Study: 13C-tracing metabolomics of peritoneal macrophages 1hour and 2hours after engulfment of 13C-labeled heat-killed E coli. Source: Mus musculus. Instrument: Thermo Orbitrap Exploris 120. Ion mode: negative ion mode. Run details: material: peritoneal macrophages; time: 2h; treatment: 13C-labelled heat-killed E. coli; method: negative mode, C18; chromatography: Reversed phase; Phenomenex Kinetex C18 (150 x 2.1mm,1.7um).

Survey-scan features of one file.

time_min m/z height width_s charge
2.14 341.091 1.8e5 13 -
2.14 613.560 1.7e5 3 -
2.14 587.239 1.5e5 5 -
2.14 390.292 1.4e5 5 -
2.14 451.300 1.0e5 3 -
2.14 325.133 1.0e5 2 -
2.14 796.425 2.6e5 2 -
2.14 766.916 1.9e5 2 -
2.14 415.211 1.9e5 7 -
2.14 404.328 1.5e5 9 -
2.14 429.244 1.2e5 9 -
2.14 240.077 1.1e5 3 -
2.14 469.229 1.0e5 2 -
2.14 822.578 2.0e5 7 -
2.14 299.223 2.0e5 2 -
2.14 134.897 2.0e5 2 -
2.14 409.271 1.6e5 4 -
2.15 790.553 1.8e5 8 -
2.15 134.865 1.2e5 2 -
2.15 228.991 1.2e5 3 -
2.15 375.265 1.0e5 2 -
2.15 500.278 6.8e5 3 1
2.15 253.145 2.3e5 2 -
2.15 307.205 1.9e5 2 -
2.15 413.197 1.7e5 2 -
2.15 570.331 1.1e5 2 -
2.16 515.282 2.1e5 5 -
2.16 439.183 1.4e5 3 -
2.16 430.871 6.6e5 1 -
2.16 225.150 5.0e5 3 -
2.16 426.877 4.3e5 1 -
2.16 127.040 4.0e5 1 -
2.16 466.847 2.8e5 1 -
2.16 318.905 2.7e5 2 -
2.16 623.348 2.5e5 2 -
2.16 474.879 2.5e5 2 -
2.16 665.449 2.4e5 2 -
2.16 490.892 2.1e5 1 -
2.16 847.625 2.0e5 3 -
2.16 316.908 1.9e5 2 -
2.16 783.501 1.8e5 8 -
2.16 641.358 1.6e5 1 -
2.16 742.539 1.5e5 6 -
2.17 367.161 6.8e5 15 -
2.17 243.197 5.9e5 2 -
2.17 83.050 4.4e5 2 -
2.17 432.867 3.1e5 2 -
2.17 731.568 2.7e5 2 -
2.17 241.217 2.0e5 5 -
2.17 476.278 1.7e5 2 -
2.17 783.901 1.7e5 3 -
2.17 435.278 1.7e5 11 -
2.17 486.898 1.4e5 2 -
2.17 726.544 1.4e5 2 -
2.17 844.607 1.4e5 7 -
2.17 375.310 5.1e5 2 -
2.17 455.268 3.9e5 12 -
2.17 194.176 3.5e5 2 -
2.17 593.390 2.7e5 8 -
2.17 134.897 2.6e5 2 -
2.17 545.264 1.9e5 9 -
2.17 818.591 1.8e5 3 -
2.17 587.239 1.5e5 3 -
2.17 823.549 1.2e5 3 -
2.18 381.195 5.2e5 7 -
2.18 479.118 4.0e5 18 -
2.18 91.022 3.9e5 1 -
2.18 297.047 3.5e5 2 -
2.18 93.824 2.9e5 3 -
2.18 183.139 2.7e5 2 -
2.18 421.299 2.3e5 9 -
2.18 423.145 2.3e5 6 -
2.18 868.606 2.2e5 11 -
2.18 655.357 1.9e5 2 -
2.18 330.292 1.8e5 9 -
2.18 299.045 1.7e5 4 -
2.18 132.868 1.6e5 8 -
2.18 97.579 1.6e5 7 -
2.18 535.349 1.5e5 2 -
2.18 619.480 1.3e5 4 -
2.18 87.801 1.1e5 9 -
2.18 403.325 6.5e5 13 -
2.18 412.172 6.3e5 7 -
2.18 314.078 5.4e5 1 -
2.18 602.346 4.0e5 1 -
2.18 578.302 3.0e5 1 -
2.18 390.331 2.1e5 2 -
2.18 626.346 2.0e5 2 -
2.18 363.274 1.8e5 3 -
2.18 385.171 1.5e5 4 -
2.18 612.331 1.5e5 4 -
2.19 613.402 1.5e5 4 -
2.19 773.533 1.4e5 3 -
2.19 645.532 3.8e5 2 -
2.19 579.412 2.8e5 2 -
2.19 83.025 2.5e5 2 -
2.19 677.448 4.9e5 2 -
2.19 413.166 4.8e5 11 -
2.19 343.267 3.5e5 15 -
2.19 611.037 3.2e5 2 -
2.19 537.311 1.5e5 2 -
2.19 94.925 1.1e5 2 -
2.20 120.032 5.4e5 11 -
2.20 618.485 5.2e5 4 -
2.20 345.283 2.3e5 6 -
2.20 839.486 2.2e5 1 -
2.20 816.531 1.8e5 1 -
2.20 509.261 5.7e5 13 -
2.20 597.368 4.6e5 9 1
2.20 654.360 3.7e5 4 -
2.20 780.592 2.9e5 6 -
2.20 837.548 2.1e5 7 -
2.20 325.239 1.7e5 2 -
2.20 213.186 1.7e5 2 -
2.21 348.203 2.0e5 8 -
2.21 475.382 1.9e5 8 -
2.21 501.220 1.9e5 4 -
2.21 548.425 1.6e5 4 -
2.21 80.002 1.4e5 2 -
2.21 199.170 1.4e5 4 -
2.21 325.133 1.3e5 2 -
2.21 594.376 6.0e5 16 -
2.21 417.268 3.7e5 19 -
2.21 299.099 3.3e5 5 -
2.21 363.185 3.3e5 10 -
2.21 483.342 3.2e5 3 -
2.21 487.268 1.4e5 1 -
2.21 748.527 1.3e5 2 -
2.22 404.292 6.2e5 4 -
2.22 486.352 6.0e5 3 -
2.22 612.404 5.7e5 7 -
2.22 779.590 4.9e5 6 -
2.22 405.286 4.1e5 5 -
2.22 471.264 3.8e5 6 -
2.22 297.280 3.5e5 3 -
2.22 815.487 3.5e5 1 -
2.22 339.236 3.5e5 9 -
2.22 422.151 3.3e5 2 -
2.22 522.391 2.9e5 5 -
2.22 484.345 2.5e5 3 -
2.22 872.694 2.3e5 14 -
2.22 759.501 2.3e5 5 -
2.22 495.300 2.2e5 7 -
2.22 134.897 2.1e5 1 -
2.22 503.163 2.0e5 5 -
2.22 97.579 2.0e5 11 -
2.22 485.349 1.7e5 3 -
2.22 240.077 1.6e5 4 -
2.22 590.446 1.6e5 2 -
2.22 91.305 1.5e5 7 -
2.22 187.098 1.3e5 4 -
2.22 76.300 1.2e5 4 -
2.22 138.890 1.2e5 3 -
2.22 353.207 5.9e5 13 -
2.22 547.422 4.7e5 8 -
2.22 387.294 4.5e5 5 -
2.22 96.168 3.3e5 1 -
2.22 93.824 2.9e5 3 -
2.22 390.276 2.6e5 10 -
2.22 331.284 2.4e5 9 -
2.22 843.988 2.3e5 2 -
2.22 295.228 2.2e5 2 -
2.22 603.351 2.1e5 3 -
2.22 407.283 2.0e5 8 -
2.22 219.088 1.8e5 2 -
2.23 688.581 3.3e5 13 -
2.23 539.326 3.1e5 11 -
2.23 211.127 2.2e5 4 -
2.23 435.164 2.1e5 7 -
2.23 599.507 1.5e5 3 -
2.23 521.387 5.6e5 8 -
2.23 398.258 1.9e5 2 -
2.23 239.060 1.1e5 2 -
2.23 408.269 6.5e5 5 -
2.23 307.201 4.8e5 2 -
2.23 367.270 3.9e5 5 -
2.23 523.217 2.5e5 12 -
2.23 160.936 2.5e5 7 -
2.23 378.301 2.3e5 5 -
2.23 134.865 1.5e5 2 -
2.23 857.676 1.5e5 3 -
2.23 129.056 1.4e5 4 -
2.23 91.317 9.9e4 2 -
2.24 78.919 6.6e5 102 -
2.24 611.384 6.1e5 6 1
2.24 457.211 4.0e5 7 -
2.24 527.253 4.0e5 8 -
2.24 585.528 3.8e5 12 -
2.24 93.501 3.8e5 1 -
2.24 611.329 3.7e5 3 -
2.24 614.358 3.6e5 3 -
2.24 166.994 3.2e5 12 -
2.24 134.897 2.8e5 1 -
2.24 526.203 2.6e5 15 -
2.24 808.513 2.5e5 10 -
2.24 773.634 2.1e5 3 -
2.24 678.451 1.8e5 5 -
2.24 641.573 1.6e5 5 -
2.24 88.004 1.6e5 2 -
2.24 385.171 1.2e5 2 -
2.24 418.344 4.3e5 3 -
2.24 762.529 3.4e5 12 -
2.24 613.560 2.7e5 12 -
2.24 409.262 2.6e5 15 -
2.24 372.294 2.5e5 8 -
2.24 561.438 2.4e5 11 -
2.24 365.204 2.3e5 2 -
2.24 513.238 1.9e5 6 -
2.24 390.294 1.8e5 5 -
2.25 758.497 4.4e5 9 -
2.25 481.302 4.2e5 6 -
2.25 197.155 3.9e5 4 -
2.25 782.498 3.6e5 5 -
2.25 602.446 3.4e5 1 -
2.25 551.363 3.0e5 10 -
2.25 784.513 2.8e5 4 1
2.25 369.267 2.7e5 5 -
2.25 281.249 2.0e5 14 -
2.25 409.291 1.7e5 2 -
2.25 121.016 1.6e5 2 -
2.25 663.487 1.6e5 4 -
2.25 844.606 1.5e5 2 -
2.25 351.231 1.5e5 2 -
2.25 340.203 1.3e5 1 -
2.25 344.170 4.5e5 2 -
2.25 905.518 3.2e5 1 1
2.25 814.559 2.4e5 10 -
2.25 525.311 2.1e5 12 -
2.25 809.517 2.0e5 2 -
2.25 423.145 1.9e5 5 -
2.25 481.115 1.8e5 5 -
2.25 824.577 1.5e5 3 -
2.25 528.255 1.4e5 6 -
2.26 221.155 5.5e5 2 -
2.26 257.212 1.7e5 5 -
2.26 270.216 1.7e5 3 -
2.26 864.573 1.5e5 3 -
2.26 345.244 1.9e5 1 -
2.26 685.463 1.6e5 2 -
2.27 90.946 4.2e5 1 -
2.27 341.270 4.2e5 2 -
2.27 790.553 4.1e5 3 -
2.27 389.283 3.7e5 2 -
2.27 813.547 3.6e5 6 -
2.27 816.576 3.2e5 12 1
2.27 816.532 2.8e5 6 -
2.27 578.346 2.1e5 3 -
2.27 395.239 2.1e5 13 -
2.27 135.971 1.7e5 3 -
2.27 461.349 1.7e5 9 -
2.27 421.156 1.6e5 4 -
2.27 241.073 2.9e5 4 -
2.27 369.267 2.8e5 6 -
2.27 96.391 2.3e5 2 -
2.27 439.256 2.3e5 8 -
2.27 740.538 2.2e5 9 -
2.27 448.187 2.1e5 8 -
2.27 779.517 2.1e5 7 -
2.27 855.502 1.8e5 2 -
2.27 703.597 1.5e5 6 -
2.28 761.517 2.9e5 6 -
2.28 470.287 2.7e5 13 -
2.28 93.021 2.1e5 2 -
2.28 748.526 1.7e5 8 -
2.28 647.306 1.4e5 2 -
2.28 362.281 5.5e5 5 -
2.28 433.167 5.5e5 7 1
2.28 616.462 3.2e5 2 -
2.28 94.981 2.5e5 16 -
2.28 389.340 2.5e5 10 -
2.28 389.347 1.9e5 5 -
2.28 521.219 5.9e5 14 -
2.28 491.359 4.6e5 2 -
2.28 759.501 2.4e5 2 -
2.28 101.024 2.2e5 10 -
2.28 773.634 1.9e5 5 -
2.28 516.391 1.6e5 3 -
2.28 888.566 1.4e5 3 -
2.29 88.167 3.5e5 1 -
2.29 89.024 2.6e5 4 -
2.29 398.258 2.4e5 5 -
2.29 726.544 2.4e5 5 -
2.29 299.259 2.1e5 4 -
2.29 91.317 1.8e5 3 -
2.29 592.365 1.7e5 2 -
2.29 375.278 4.1e5 7 -
2.29 383.257 3.3e5 14 -
2.29 233.155 2.9e5 1 -
2.29 285.244 2.8e5 4 -
2.29 365.280 2.4e5 2 -
2.29 377.273 2.0e5 6 -
2.29 806.503 1.5e5 2 -
2.30 389.335 2.8e5 4 -
2.30 339.230 1.4e5 2 -
2.30 525.201 6.6e5 7 -
2.30 423.112 3.6e5 2 -
2.30 565.246 3.4e5 4 -
2.30 413.084 2.8e5 2 -
2.30 712.988 2.0e5 3 -
2.30 298.247 1.8e5 2 -
2.30 138.890 1.7e5 1 -
2.30 93.725 1.6e5 2 -
2.30 522.222 1.4e5 3 -
2.31 199.170 4.9e5 3 -
2.31 848.650 2.1e5 5 -
2.31 592.866 1.9e5 4 -
2.31 348.203 1.1e5 2 -
2.31 612.331 1.0e5 2 -
2.31 185.028 5.4e5 25 -
2.31 96.615 3.5e5 1 -
2.31 516.284 2.3e5 4 -
2.31 699.981 2.2e5 5 2
2.31 419.169 2.0e5 3 -
2.31 110.976 1.8e5 4 -
2.31 669.298 1.5e5 3 -
2.31 422.152 1.5e5 1 -
2.31 828.569 1.5e5 4 -
2.32 772.513 4.6e5 1 -
2.32 415.211 2.7e5 15 -
2.32 178.067 2.4e5 4 -
2.32 759.501 2.1e5 2 -
2.32 382.263 1.9e5 2 -
2.32 673.481 1.9e5 2 -
2.32 844.563 1.7e5 4 -
2.32 535.349 1.5e5 2 -
2.32 439.255 1.4e5 2 -
2.32 783.501 1.4e5 4 -
2.32 423.074 6.2e5 2 -
2.32 471.342 5.2e5 2 1
2.32 85.501 3.8e5 1 -
2.32 365.249 3.7e5 4 -
2.32 425.071 2.9e5 1 -
2.32 585.398 2.6e5 3 1
2.32 623.215 1.9e5 18 -
2.32 780.570 1.4e5 5 -
2.32 747.478 1.2e5 1 -
2.33 452.279 6.0e5 3 -
2.33 604.959 4.8e5 2 -
2.33 762.508 4.6e5 3 1
2.33 343.177 4.2e5 16 -
2.33 291.200 4.2e5 24 -
2.33 470.339 3.9e5 3 -
2.33 606.956 2.8e5 1 -
2.33 698.471 2.7e5 5 -
2.33 87.009 2.6e5 17 -
2.33 236.096 2.6e5 24 -
2.33 776.559 2.2e5 4 -
2.33 461.348 1.8e5 2 -
2.33 763.532 1.7e5 5 -
2.33 389.254 1.7e5 4 -
2.33 160.038 1.6e5 4 -
2.33 701.537 1.6e5 2 -
2.33 417.172 5.3e5 9 -
2.33 696.455 2.6e5 2 2
2.33 469.335 2.4e5 2 -
2.33 161.022 2.1e5 12 -
2.33 295.228 2.1e5 3 -
2.33 348.266 1.6e5 4 -
2.33 83.025 5.6e5 2 -
2.33 469.293 3.5e5 2 -
2.33 65.015 3.5e5 3 -
2.33 673.463 3.3e5 9 -
2.33 165.019 3.3e5 30 -
2.33 381.241 3.2e5 10 -
2.33 751.548 3.0e5 9 -
2.33 768.551 2.7e5 5 -
2.33 458.261 2.3e5 4 -
2.33 413.231 2.1e5 15 -
2.33 686.973 2.0e5 2 -
2.33 513.238 1.6e5 2 -
2.33 659.379 1.5e5 4 -
2.33 492.192 1.3e5 2 -
2.34 632.493 4.2e5 2 -
2.34 798.559 2.6e5 1 -
2.34 711.980 2.5e5 7 -
2.34 703.599 1.2e5 1 -
2.34 716.523 9.9e4 1 -
2.34 365.279 3.8e5 5 -
2.34 680.471 2.8e5 6 -
2.34 248.582 2.6e5 4 -
2.34 345.174 1.8e5 12 -
2.35 825.538 5.3e5 1 -
2.35 919.444 5.1e5 2 1
2.35 764.551 5.0e5 1 1
2.35 365.250 4.6e5 4 -
2.35 91.281 4.0e5 1 -
2.35 699.478 3.7e5 6 -
2.35 698.973 2.3e5 5 -
2.35 180.034 2.0e5 2 -
2.35 592.364 1.7e5 2 -
2.35 404.140 1.2e5 1 -
2.35 293.179 3.1e5 6 -
2.35 363.185 1.5e5 1 -
2.36 95.280 6.5e5 1 -
2.36 873.574 4.6e5 2 1
2.36 709.965 3.5e5 7 -
2.36 876.582 2.9e5 2 -
2.36 95.392 2.6e5 1 -
2.36 298.157 2.0e5 11 -
2.36 757.503 2.4e5 1 -
